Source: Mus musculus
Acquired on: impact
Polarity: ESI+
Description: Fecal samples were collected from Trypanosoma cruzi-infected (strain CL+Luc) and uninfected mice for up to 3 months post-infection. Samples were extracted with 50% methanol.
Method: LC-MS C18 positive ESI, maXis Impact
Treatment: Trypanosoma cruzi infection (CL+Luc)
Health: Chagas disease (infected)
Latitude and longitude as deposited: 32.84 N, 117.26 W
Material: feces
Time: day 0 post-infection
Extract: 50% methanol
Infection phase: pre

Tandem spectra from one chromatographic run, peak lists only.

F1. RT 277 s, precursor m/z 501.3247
[245.168, 100]
[273.163, 57]
[217.174, 53]
[98.101, 28]
[246.171, 20]
[116.075, 19]
[134.101, 15]
[132.085, 14]
[274.165, 12]
[218.176, 10]

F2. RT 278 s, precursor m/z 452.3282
[156.081, 100]
[110.076, 99]
[406.307, 68]
[397.314, 30]
[450.297, 29]
[159.121, 28]
[253.196, 27]
[415.322, 26]
[145.105, 24]
[271.209, 24]

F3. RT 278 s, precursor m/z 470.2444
[345.147, 100]
[346.150, 30]
[468.304, 18]
[225.164, 16]
[347.164, 14]
[133.103, 13]
[145.105, 13]
[467.289, 13]
[107.091, 11]
[121.106, 11]

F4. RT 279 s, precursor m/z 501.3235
[245.168, 100]
[217.173, 62]
[273.163, 56]
[98.102, 30]
[116.076, 19]
[246.172, 19]
[132.086, 17]
[274.168, 15]
[218.176, 15]
[134.101, 14]

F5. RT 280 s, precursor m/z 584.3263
[259.110, 100]
[295.167, 54]
[120.085, 52]
[182.084, 39]
[424.223, 39]
[581.364, 37]
[452.219, 25]
[470.229, 23]
[260.117, 20]
[438.238, 18]

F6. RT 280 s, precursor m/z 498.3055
[126.026, 100]
[462.270, 90]
[337.255, 76]
[227.146, 48]
[208.067, 40]
[319.245, 36]
[463.274, 34]
[464.280, 31]
[199.152, 30]
[209.136, 30]

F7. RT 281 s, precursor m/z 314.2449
[85.034, 100]
[153.131, 34]
[135.122, 22]
[255.162, 19]
[109.105, 17]
[144.105, 14]
[81.076, 12]
[119.090, 11]
[111.122, 11]
[143.085, 8]

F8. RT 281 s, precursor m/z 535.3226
[410.293, 100]
[126.026, 37]
[249.188, 35]
[411.295, 27]
[148.008, 17]
[462.269, 16]
[409.308, 14]
[144.107, 14]
[85.034, 10]
[374.202, 10]

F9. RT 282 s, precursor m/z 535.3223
[410.293, 100]
[126.027, 50]
[249.188, 41]
[411.296, 29]
[409.309, 19]
[144.106, 18]
[148.008, 17]
[85.034, 15]
[462.269, 15]
[121.106, 12]

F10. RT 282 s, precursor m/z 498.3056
[462.268, 100]
[126.027, 92]
[337.256, 85]
[208.067, 46]
[463.269, 41]
[319.245, 40]
[227.147, 36]
[213.167, 29]
[159.121, 29]
[199.152, 29]

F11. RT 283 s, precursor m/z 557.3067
[554.247, 100]
[555.250, 51]
[148.008, 47]
[192.106, 45]
[305.189, 16]
[536.236, 13]
[267.173, 12]
[373.203, 12]
[498.213, 11]
[137.065, 10]

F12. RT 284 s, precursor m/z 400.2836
[85.034, 100]
[221.157, 83]
[203.147, 57]
[185.136, 41]
[175.152, 37]
[119.090, 33]
[137.100, 30]
[144.106, 30]
[123.085, 21]
[131.053, 21]

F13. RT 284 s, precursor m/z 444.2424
[137.064, 100]
[243.214, 50]
[351.088, 28]
[250.148, 21]
[267.173, 15]
[135.122, 12]
[138.068, 8]
[244.215, 8]
[159.122, 8]
[85.034, 7]

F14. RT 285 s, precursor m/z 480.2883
[359.164, 100]
[358.155, 72]
[156.082, 64]
[110.076, 49]
[367.175, 44]
[464.287, 38]
[337.256, 37]
[126.027, 37]
[331.168, 35]
[159.121, 31]

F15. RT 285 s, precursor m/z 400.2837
[85.034, 100]
[175.152, 77]
[221.157, 70]
[119.089, 60]
[203.146, 60]
[185.136, 54]
[366.301, 37]
[144.107, 37]
[383.327, 31]
[109.106, 31]

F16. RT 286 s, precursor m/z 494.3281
[287.167, 100]
[312.198, 88]
[258.188, 81]
[245.157, 75]
[330.209, 58]
[313.189, 32]
[304.196, 31]
[376.213, 30]
[165.059, 27]
[288.169, 24]

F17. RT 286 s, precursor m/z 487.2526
[371.260, 100]
[353.251, 39]
[372.263, 29]
[354.253, 14]
[335.240, 10]
[159.122, 9]
[182.085, 8]
[365.234, 7]
[259.173, 7]
[295.168, 6]

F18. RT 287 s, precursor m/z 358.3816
[202.221, 100]
[184.210, 29]
[107.090, 15]
[95.091, 13]
[200.206, 11]
[69.076, 10]
[105.075, 9]
[121.105, 9]
[203.219, 7]
[119.089, 7]

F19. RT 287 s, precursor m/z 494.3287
[312.198, 100]
[330.210, 46]
[313.188, 41]
[287.168, 28]
[245.157, 24]
[376.215, 21]
[331.084, 18]
[134.065, 18]
[161.064, 15]
[258.189, 14]

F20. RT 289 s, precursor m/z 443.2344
[137.064, 100]
[250.147, 30]
[267.174, 25]
[138.067, 14]
[325.110, 11]
[353.104, 8]
[441.202, 8]
[217.053, 8]
[268.175, 8]
[159.121, 6]

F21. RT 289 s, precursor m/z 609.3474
[180.106, 100]
[303.174, 40]
[484.245, 19]
[181.109, 13]
[124.080, 9]
[182.085, 7]
[304.176, 7]
[485.245, 6]
[287.143, 6]
[164.075, 6]

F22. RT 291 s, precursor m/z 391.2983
[355.266, 100]
[145.105, 30]
[147.121, 29]
[159.121, 29]
[356.270, 24]
[213.167, 23]
[353.250, 22]
[107.090, 20]
[199.152, 20]
[161.136, 19]

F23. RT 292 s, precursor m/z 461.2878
[389.253, 100]
[390.256, 23]
[391.258, 2]

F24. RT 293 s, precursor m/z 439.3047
[131.075, 100]
[123.048, 52]
[137.065, 50]
[277.182, 45]
[85.033, 25]
[103.080, 21]
[382.320, 15]
[249.187, 12]
[379.212, 11]
[437.251, 10]

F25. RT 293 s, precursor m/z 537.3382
[412.307, 100]
[126.027, 51]
[85.034, 33]
[251.179, 33]
[287.224, 25]
[413.312, 23]
[138.095, 19]
[144.106, 16]
[411.323, 16]
[358.207, 15]

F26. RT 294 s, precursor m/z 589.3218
[464.220, 100]
[465.226, 87]
[466.231, 36]
[421.238, 19]
[348.209, 16]
[406.214, 14]
[392.199, 10]
[346.193, 8]
[467.236, 7]
[447.218, 7]

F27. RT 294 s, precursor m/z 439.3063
[137.064, 100]
[131.074, 37]
[308.070, 37]
[351.090, 28]
[103.080, 11]
[250.147, 10]
[422.161, 9]
[138.067, 9]
[277.182, 8]
[353.248, 7]

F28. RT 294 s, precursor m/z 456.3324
[389.252, 100]
[131.075, 39]
[103.080, 9]
[369.196, 4]
[309.090, 4]
[351.184, 3]
[291.078, 3]
[454.330, 3]
[327.099, 2]
[132.078, 2]

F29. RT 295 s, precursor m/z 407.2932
[353.249, 100]
[159.121, 41]
[371.258, 40]
[335.240, 36]
[369.244, 30]
[351.236, 30]
[213.167, 30]
[145.105, 27]
[354.251, 27]
[157.105, 26]

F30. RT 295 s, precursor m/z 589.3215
[464.220, 100]
[465.226, 90]
[466.234, 57]
[348.209, 23]
[406.214, 21]
[421.238, 20]
[392.198, 14]
[299.142, 13]
[467.237, 13]
[346.194, 12]

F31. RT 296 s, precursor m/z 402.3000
[85.033, 100]
[259.192, 64]
[144.107, 33]
[297.209, 32]
[195.179, 30]
[177.168, 29]
[241.182, 22]
[95.091, 19]
[325.206, 18]
[121.106, 18]

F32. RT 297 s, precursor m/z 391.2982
[355.266, 100]
[147.121, 81]
[133.106, 62]
[161.137, 54]
[159.122, 39]
[247.172, 39]
[119.090, 38]
[261.188, 36]
[207.142, 36]
[107.090, 35]

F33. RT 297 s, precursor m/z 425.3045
[353.250, 100]
[371.261, 46]
[354.254, 28]
[245.157, 14]
[299.203, 12]
[372.264, 10]
[355.263, 9]
[259.172, 8]
[145.105, 8]
[335.241, 8]

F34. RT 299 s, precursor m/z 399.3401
[381.316, 100]
[213.168, 38]
[159.121, 37]
[145.105, 27]
[171.119, 26]
[173.138, 24]
[382.320, 23]
[199.152, 23]
[363.305, 23]
[227.183, 22]

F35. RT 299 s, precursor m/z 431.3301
[413.308, 100]
[159.120, 48]
[414.312, 36]
[146.032, 33]
[145.104, 33]
[147.121, 31]
[133.106, 30]
[107.091, 29]
[161.138, 27]
[399.329, 23]

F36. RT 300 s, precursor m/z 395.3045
[330.246, 100]
[359.271, 96]
[377.282, 92]
[147.085, 72]
[163.079, 72]
[273.189, 55]
[175.079, 55]
[245.194, 51]
[151.080, 51]
[360.257, 49]

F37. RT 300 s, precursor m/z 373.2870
[228.051, 100]
[355.265, 28]
[107.090, 17]
[147.121, 15]
[145.105, 14]
[159.121, 13]
[247.173, 12]
[161.136, 12]
[133.106, 12]
[229.053, 11]

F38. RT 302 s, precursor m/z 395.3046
[330.245, 100]
[359.273, 95]
[377.283, 94]
[245.194, 71]
[163.079, 63]
[147.084, 57]
[161.101, 51]
[273.189, 50]
[360.259, 47]
[151.080, 46]

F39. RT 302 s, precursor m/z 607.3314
[166.090, 100]
[148.080, 34]
[291.173, 32]
[273.162, 18]
[167.094, 10]
[482.229, 7]
[292.177, 6]
[357.146, 5]
[168.105, 5]
[149.084, 4]

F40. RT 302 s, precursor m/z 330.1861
[225.134, 100]
[208.175, 38]
[139.026, 16]
[226.136, 13]
[209.159, 9]
[226.184, 8]
[81.075, 8]
[119.089, 6]
[105.076, 6]
[141.130, 6]

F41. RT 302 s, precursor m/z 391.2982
[355.266, 100]
[159.121, 54]
[161.136, 31]
[147.121, 28]
[356.269, 24]
[135.121, 20]
[133.106, 20]
[173.136, 20]
[145.105, 19]
[199.152, 15]

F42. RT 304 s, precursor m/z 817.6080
[355.266, 100]
[373.276, 67]
[356.269, 28]
[374.280, 19]
[337.256, 10]
[159.121, 4]
[391.287, 4]
[357.272, 3]
[338.259, 3]
[313.219, 3]

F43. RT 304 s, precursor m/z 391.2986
[355.266, 100]
[159.121, 54]
[161.137, 33]
[147.121, 32]
[356.270, 24]
[135.122, 22]
[133.106, 22]
[173.136, 21]
[145.106, 19]
[337.255, 19]

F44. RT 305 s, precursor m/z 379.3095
[344.261, 100]
[361.288, 96]
[273.188, 44]
[147.085, 40]
[245.194, 37]
[163.080, 35]
[175.080, 34]
[151.080, 24]
[175.116, 23]
[161.100, 22]

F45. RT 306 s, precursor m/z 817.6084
[355.266, 100]
[373.276, 72]
[356.269, 27]
[374.279, 21]
[337.255, 11]
[159.121, 4]
[391.286, 4]
[357.272, 3]
[338.257, 3]
[375.282, 3]

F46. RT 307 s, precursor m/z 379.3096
[361.287, 100]
[344.261, 94]
[147.085, 48]
[163.079, 42]
[245.193, 41]
[273.188, 39]
[175.080, 38]
[151.080, 34]
[175.116, 26]
[161.100, 26]

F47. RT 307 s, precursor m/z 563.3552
[438.324, 100]
[126.026, 34]
[277.219, 31]
[439.326, 30]
[437.338, 16]
[144.106, 13]
[85.033, 10]
[379.248, 8]
[402.233, 8]
[135.122, 7]

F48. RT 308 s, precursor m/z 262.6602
[232.126, 100]
[223.121, 83]
[214.116, 42]
[241.129, 29]
[191.106, 23]
[173.095, 19]
[145.106, 18]
[217.079, 17]
[200.110, 15]
[159.121, 14]

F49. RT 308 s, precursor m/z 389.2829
[353.250, 100]
[335.240, 78]
[159.121, 31]
[371.261, 30]
[145.105, 29]
[317.229, 27]
[133.106, 26]
[245.157, 25]
[157.105, 25]
[227.147, 23]

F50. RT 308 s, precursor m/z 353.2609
[145.106, 100]
[245.157, 92]
[143.090, 89]
[235.152, 82]
[157.106, 72]
[225.168, 68]
[297.188, 66]
[183.121, 65]
[209.136, 64]
[185.136, 62]

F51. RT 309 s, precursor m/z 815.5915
[353.250, 100]
[355.265, 51]
[371.261, 49]
[389.271, 43]
[373.276, 36]
[354.254, 27]
[335.240, 25]
[271.173, 14]
[372.264, 13]
[356.269, 12]

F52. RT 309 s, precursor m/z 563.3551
[438.324, 100]
[126.026, 45]
[439.327, 32]
[277.220, 21]
[561.337, 17]
[437.339, 15]
[85.033, 10]
[121.105, 10]
[402.233, 9]
[379.248, 9]

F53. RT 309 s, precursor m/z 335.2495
[209.136, 100]
[227.146, 60]
[317.228, 30]
[183.121, 21]
[157.106, 20]
[210.138, 17]
[199.152, 14]
[291.212, 14]
[263.184, 13]
[185.135, 11]

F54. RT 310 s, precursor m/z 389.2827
[353.250, 100]
[335.240, 78]
[145.105, 33]
[159.121, 30]
[133.105, 30]
[371.260, 29]
[245.157, 28]
[317.230, 27]
[157.105, 27]
[197.136, 26]

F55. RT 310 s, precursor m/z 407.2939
[353.250, 100]
[243.141, 53]
[307.245, 51]
[213.168, 46]
[335.240, 34]
[371.260, 31]
[354.254, 27]
[197.136, 21]
[199.152, 21]
[147.121, 17]

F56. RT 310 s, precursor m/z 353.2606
[145.105, 100]
[235.151, 100]
[143.090, 95]
[185.137, 91]
[225.168, 76]
[297.187, 75]
[183.121, 73]
[253.163, 67]
[157.107, 66]
[227.148, 65]

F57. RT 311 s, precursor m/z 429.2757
[85.034, 100]
[249.188, 92]
[121.106, 45]
[133.106, 37]
[137.101, 33]
[144.106, 32]
[213.167, 29]
[231.177, 27]
[147.121, 24]
[250.192, 22]

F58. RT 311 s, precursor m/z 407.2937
[353.250, 100]
[213.167, 63]
[307.244, 47]
[243.142, 40]
[371.260, 40]
[199.152, 39]
[335.240, 32]
[325.255, 30]
[145.105, 28]
[197.137, 27]

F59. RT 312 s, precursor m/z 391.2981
[355.266, 100]
[159.121, 55]
[356.268, 24]
[133.106, 23]
[337.256, 21]
[147.121, 18]
[161.137, 18]
[145.105, 18]
[373.276, 18]
[199.152, 15]

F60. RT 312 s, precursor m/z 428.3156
[85.034, 100]
[249.187, 95]
[355.264, 52]
[133.106, 50]
[121.106, 46]
[147.121, 40]
[213.167, 33]
[144.106, 32]
[159.122, 26]
[351.218, 25]

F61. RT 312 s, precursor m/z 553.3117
[85.034, 100]
[331.192, 82]
[144.106, 74]
[130.091, 57]
[274.114, 42]
[122.032, 35]
[187.153, 30]
[183.069, 29]
[131.090, 29]
[145.107, 25]

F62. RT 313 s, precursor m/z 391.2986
[355.266, 100]
[159.121, 76]
[133.105, 29]
[147.121, 25]
[356.269, 24]
[161.137, 23]
[337.255, 21]
[145.106, 21]
[373.276, 20]
[135.121, 19]

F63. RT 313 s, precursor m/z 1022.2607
[373.276, 100]
[391.286, 70]
[355.265, 64]
[374.279, 27]
[392.290, 19]
[356.269, 16]
[337.255, 7]
[817.582, 7]
[375.282, 4]
[818.586, 4]

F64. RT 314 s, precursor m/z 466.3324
[447.243, 100]
[355.266, 27]
[429.233, 22]
[448.246, 20]
[446.280, 20]
[305.213, 17]
[123.049, 17]
[159.120, 11]
[437.275, 10]
[85.034, 9]

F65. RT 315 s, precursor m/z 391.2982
[355.266, 100]
[159.121, 69]
[133.105, 32]
[147.121, 25]
[356.269, 24]
[337.255, 23]
[161.137, 23]
[145.105, 22]
[199.152, 20]
[173.136, 20]

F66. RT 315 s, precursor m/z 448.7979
[447.243, 100]
[355.266, 28]
[429.236, 27]
[124.079, 11]
[159.121, 10]
[140.111, 10]
[446.279, 9]
[411.219, 9]
[430.233, 8]
[253.196, 8]

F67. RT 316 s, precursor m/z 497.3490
[131.075, 100]
[103.079, 32]
[355.265, 21]
[147.122, 16]
[435.248, 16]
[159.122, 15]
[133.107, 15]
[173.136, 15]
[416.333, 12]
[494.277, 11]

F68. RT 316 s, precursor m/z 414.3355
[85.034, 100]
[144.105, 29]
[121.105, 14]
[135.122, 14]
[145.105, 12]
[161.137, 11]
[217.200, 10]
[235.211, 10]
[119.089, 10]
[107.090, 9]

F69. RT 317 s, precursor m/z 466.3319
[305.214, 100]
[123.049, 86]
[85.034, 45]
[447.244, 35]
[306.217, 23]
[407.245, 21]
[277.220, 20]
[144.106, 14]
[429.233, 9]
[124.051, 9]

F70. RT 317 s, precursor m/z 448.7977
[447.243, 100]
[355.265, 27]
[429.235, 25]
[159.121, 21]
[161.138, 20]
[135.120, 17]
[133.106, 14]
[147.121, 13]
[173.137, 12]
[145.104, 10]

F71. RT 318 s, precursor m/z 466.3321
[123.049, 100]
[305.214, 91]
[85.034, 61]
[447.244, 28]
[277.220, 23]
[306.218, 21]
[144.106, 16]
[407.245, 16]
[163.080, 9]
[429.236, 8]

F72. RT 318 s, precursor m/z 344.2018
[239.150, 100]
[222.189, 38]
[240.199, 13]
[240.155, 12]
[155.147, 12]
[139.025, 11]
[223.176, 9]
[241.147, 6]
[284.171, 5]
[280.171, 4]

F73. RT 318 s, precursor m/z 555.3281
[130.054, 100]
[189.168, 87]
[333.209, 68]
[144.106, 55]
[119.090, 51]
[85.034, 44]
[164.042, 35]
[122.031, 35]
[133.105, 31]
[105.075, 29]

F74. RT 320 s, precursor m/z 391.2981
[353.250, 100]
[355.265, 96]
[197.136, 95]
[159.121, 91]
[371.260, 52]
[145.105, 45]
[133.105, 38]
[147.122, 37]
[161.136, 33]
[105.074, 33]

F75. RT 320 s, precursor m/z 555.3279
[130.054, 100]
[189.168, 98]
[333.207, 75]
[144.106, 75]
[119.090, 58]
[85.034, 56]
[133.105, 45]
[164.042, 37]
[122.032, 35]
[105.075, 30]

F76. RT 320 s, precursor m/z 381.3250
[363.302, 100]
[346.277, 100]
[151.080, 58]
[163.080, 50]
[275.204, 43]
[292.230, 34]
[347.281, 24]
[135.085, 22]
[364.306, 21]
[149.100, 17]

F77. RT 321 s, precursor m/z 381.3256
[346.276, 100]
[363.303, 85]
[151.080, 53]
[163.079, 52]
[275.204, 41]
[292.230, 37]
[347.280, 23]
[257.195, 19]
[135.085, 18]
[149.101, 16]

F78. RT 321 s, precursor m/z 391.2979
[355.266, 100]
[197.137, 84]
[159.121, 71]
[353.250, 60]
[145.106, 39]
[161.137, 33]
[147.121, 29]
[371.260, 28]
[133.105, 26]
[213.167, 26]

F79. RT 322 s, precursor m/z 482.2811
[176.111, 100]
[289.194, 99]
[188.147, 40]
[335.193, 38]
[158.101, 33]
[353.203, 25]
[169.138, 24]
[245.167, 22]
[290.198, 20]
[86.102, 18]

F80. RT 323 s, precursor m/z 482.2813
[176.111, 100]
[289.194, 77]
[335.193, 49]
[188.147, 39]
[158.101, 37]
[353.203, 34]
[245.167, 22]
[86.102, 19]
[169.137, 18]
[160.080, 17]

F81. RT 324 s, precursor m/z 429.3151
[85.033, 100]
[287.225, 69]
[325.241, 44]
[144.106, 30]
[355.266, 24]
[159.121, 24]
[353.233, 22]
[205.198, 21]
[135.122, 19]
[223.208, 18]

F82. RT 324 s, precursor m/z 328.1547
[268.124, 100]
[238.113, 98]
[298.134, 91]
[245.121, 35]
[259.118, 34]
[257.121, 23]
[215.113, 20]
[275.133, 19]
[208.105, 17]
[229.107, 14]

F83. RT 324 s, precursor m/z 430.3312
[85.034, 100]
[287.224, 52]
[355.265, 41]
[325.240, 27]
[356.269, 23]
[144.106, 21]
[411.221, 18]
[223.209, 17]
[373.275, 17]
[205.198, 14]

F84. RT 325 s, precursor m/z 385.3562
[350.307, 100]
[367.334, 58]
[351.312, 31]
[353.249, 15]
[368.340, 13]
[159.121, 12]
[135.120, 11]
[121.107, 11]
[335.241, 10]
[371.261, 9]

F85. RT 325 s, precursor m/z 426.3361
[355.265, 100]
[373.276, 43]
[356.268, 27]
[411.224, 17]
[147.121, 15]
[247.173, 15]
[161.137, 14]
[85.034, 13]
[159.121, 12]
[374.281, 11]

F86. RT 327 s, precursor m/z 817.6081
[355.266, 100]
[373.276, 83]
[356.269, 28]
[374.279, 24]
[337.255, 4]
[357.272, 3]
[375.282, 3]
[391.286, 3]
[245.157, 2]

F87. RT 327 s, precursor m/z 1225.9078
[373.276, 100]
[355.266, 46]
[817.583, 32]
[374.279, 26]
[818.586, 16]
[356.269, 11]
[799.572, 9]
[391.286, 8]
[800.576, 5]
[819.590, 4]

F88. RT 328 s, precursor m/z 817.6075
[355.266, 100]
[373.276, 67]
[356.269, 28]
[374.280, 19]
[337.255, 4]
[357.272, 3]
[375.282, 2]
[391.286, 2]
[245.157, 2]

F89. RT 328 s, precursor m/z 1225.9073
[373.276, 100]
[355.266, 49]
[817.584, 27]
[374.280, 25]
[818.587, 14]
[356.269, 12]
[799.573, 8]
[391.287, 8]
[800.576, 4]
[819.590, 4]

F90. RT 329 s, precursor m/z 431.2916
[355.266, 100]
[356.269, 40]
[429.233, 37]
[411.223, 28]
[357.272, 10]
[199.152, 9]
[147.121, 9]
[412.225, 8]
[393.213, 8]
[213.167, 8]

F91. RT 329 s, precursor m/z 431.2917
[355.266, 100]
[356.269, 43]
[429.233, 40]
[411.224, 33]
[357.273, 11]
[412.227, 10]
[159.120, 9]
[393.214, 9]
[147.122, 9]
[199.152, 8]

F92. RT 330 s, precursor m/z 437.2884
[355.267, 100]
[409.186, 37]
[427.196, 37]
[356.268, 24]
[407.172, 16]
[204.179, 14]
[147.123, 14]
[267.211, 11]
[159.120, 10]
[145.107, 10]

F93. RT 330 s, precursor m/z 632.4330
[355.266, 100]
[465.254, 45]
[356.270, 27]
[373.276, 23]
[447.244, 19]
[466.259, 15]
[483.265, 10]
[374.281, 6]
[448.246, 5]
[299.143, 5]

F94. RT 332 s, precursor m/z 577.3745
[505.336, 100]
[506.339, 27]
[507.342, 4]

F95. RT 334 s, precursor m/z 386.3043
[109.106, 100]
[95.091, 99]
[183.179, 51]
[165.168, 48]
[144.106, 36]
[123.121, 30]
[81.076, 19]
[83.091, 16]
[85.034, 15]
[97.107, 14]

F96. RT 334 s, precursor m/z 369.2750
[355.267, 100]
[213.167, 22]
[239.182, 21]
[145.105, 20]
[254.206, 18]
[159.120, 17]
[227.182, 17]
[147.122, 16]
[199.151, 15]
[185.136, 15]

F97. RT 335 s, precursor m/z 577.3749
[505.337, 100]
[506.339, 29]
[507.344, 4]

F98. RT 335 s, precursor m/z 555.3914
[131.075, 100]
[130.055, 43]
[164.042, 40]
[335.223, 40]
[85.034, 37]
[455.315, 35]
[144.107, 31]
[122.032, 25]
[191.184, 20]
[130.090, 19]

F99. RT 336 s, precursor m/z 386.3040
[95.091, 100]
[109.106, 94]
[183.179, 55]
[165.167, 47]
[229.113, 41]
[311.204, 40]
[369.244, 38]
[144.106, 26]
[231.130, 26]
[123.121, 25]

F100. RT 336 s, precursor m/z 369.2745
[355.265, 100]
[159.121, 28]
[239.182, 27]
[147.121, 26]
[367.248, 20]
[254.207, 19]
[145.106, 18]
[213.167, 18]
[199.153, 17]
[157.105, 16]

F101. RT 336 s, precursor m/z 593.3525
[180.106, 100]
[303.173, 58]
[343.168, 16]
[304.177, 13]
[181.109, 12]
[468.251, 9]
[344.173, 9]
[124.081, 7]
[469.257, 4]
[462.271, 4]

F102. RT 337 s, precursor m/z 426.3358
[355.264, 100]
[356.271, 27]
[159.121, 19]
[145.106, 13]
[147.121, 12]
[409.314, 11]
[213.167, 10]
[373.276, 10]
[105.075, 10]
[119.089, 10]

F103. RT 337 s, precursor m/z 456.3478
[85.034, 100]
[277.219, 72]
[144.106, 31]
[135.121, 30]
[121.106, 29]
[379.250, 26]
[361.240, 19]
[278.223, 17]
[259.208, 16]
[147.121, 14]

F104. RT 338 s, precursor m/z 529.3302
[527.299, 100]
[197.085, 11]
[509.291, 10]
[123.123, 9]
[310.180, 7]
[327.182, 7]
[483.311, 6]
[473.284, 6]
[275.200, 6]
[181.107, 6]

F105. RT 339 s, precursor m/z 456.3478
[85.034, 100]
[277.219, 67]
[121.106, 33]
[144.107, 32]
[135.121, 32]
[379.251, 21]
[361.240, 16]
[278.223, 16]
[147.121, 16]
[259.210, 16]

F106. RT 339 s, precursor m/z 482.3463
[428.300, 100]
[337.256, 73]
[319.245, 38]
[429.303, 36]
[213.168, 27]
[75.032, 27]
[227.147, 24]
[174.098, 23]
[209.136, 22]
[162.117, 21]

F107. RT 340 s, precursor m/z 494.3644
[333.246, 100]
[123.048, 79]
[85.034, 54]
[435.277, 19]
[334.250, 19]
[144.107, 17]
[492.331, 14]
[305.248, 13]
[165.097, 10]
[124.053, 9]

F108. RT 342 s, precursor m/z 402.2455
[277.221, 100]
[126.026, 56]
[121.106, 46]
[135.121, 45]
[147.121, 30]
[259.209, 25]
[278.223, 24]
[107.090, 22]
[249.226, 19]
[159.120, 18]

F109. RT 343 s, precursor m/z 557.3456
[335.225, 100]
[85.034, 56]
[144.107, 41]
[130.090, 33]
[336.228, 23]
[274.115, 22]
[122.031, 17]
[380.283, 17]
[164.040, 17]
[95.091, 13]

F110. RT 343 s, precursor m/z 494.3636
[333.246, 100]
[123.049, 81]
[85.034, 41]
[334.249, 27]
[435.276, 23]
[305.250, 19]
[144.106, 12]
[124.052, 7]
[436.278, 7]
[163.079, 5]

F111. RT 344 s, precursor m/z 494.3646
[333.245, 100]
[123.049, 84]
[85.034, 48]
[334.249, 29]
[305.251, 23]
[435.277, 22]
[144.106, 17]
[436.281, 7]
[124.052, 7]
[165.095, 7]

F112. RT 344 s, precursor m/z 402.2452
[277.219, 100]
[126.027, 60]
[147.122, 35]
[95.091, 33]
[121.106, 30]
[135.121, 26]
[107.090, 22]
[161.136, 22]
[133.106, 21]
[149.135, 21]

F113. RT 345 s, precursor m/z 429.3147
[411.293, 100]
[159.122, 69]
[145.105, 68]
[383.297, 58]
[253.197, 53]
[213.166, 43]
[173.136, 41]
[171.120, 40]
[161.136, 38]
[227.182, 37]

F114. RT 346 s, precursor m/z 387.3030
[369.281, 100]
[159.121, 70]
[161.136, 43]
[145.104, 33]
[147.122, 31]
[370.285, 30]
[133.106, 29]
[173.136, 28]
[213.167, 26]
[337.255, 24]

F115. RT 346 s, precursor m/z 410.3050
[189.167, 100]
[119.089, 73]
[133.105, 56]
[147.122, 39]
[163.153, 37]
[109.105, 26]
[105.075, 25]
[144.106, 24]
[107.091, 23]
[159.119, 19]

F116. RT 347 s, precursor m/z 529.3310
[527.301, 100]
[195.102, 27]
[509.291, 8]
[511.315, 7]
[513.321, 6]
[511.259, 6]
[526.288, 6]
[147.122, 5]
[109.106, 5]
[355.265, 5]

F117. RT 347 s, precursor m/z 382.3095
[85.034, 100]
[123.122, 41]
[144.106, 40]
[109.105, 37]
[255.162, 20]
[153.132, 19]
[69.076, 16]
[147.121, 13]
[121.105, 13]
[203.183, 11]

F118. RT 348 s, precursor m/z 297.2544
[95.091, 100]
[81.076, 64]
[109.106, 53]
[107.091, 44]
[121.106, 44]
[135.121, 40]
[279.234, 29]
[93.074, 24]
[133.107, 22]
[119.089, 21]
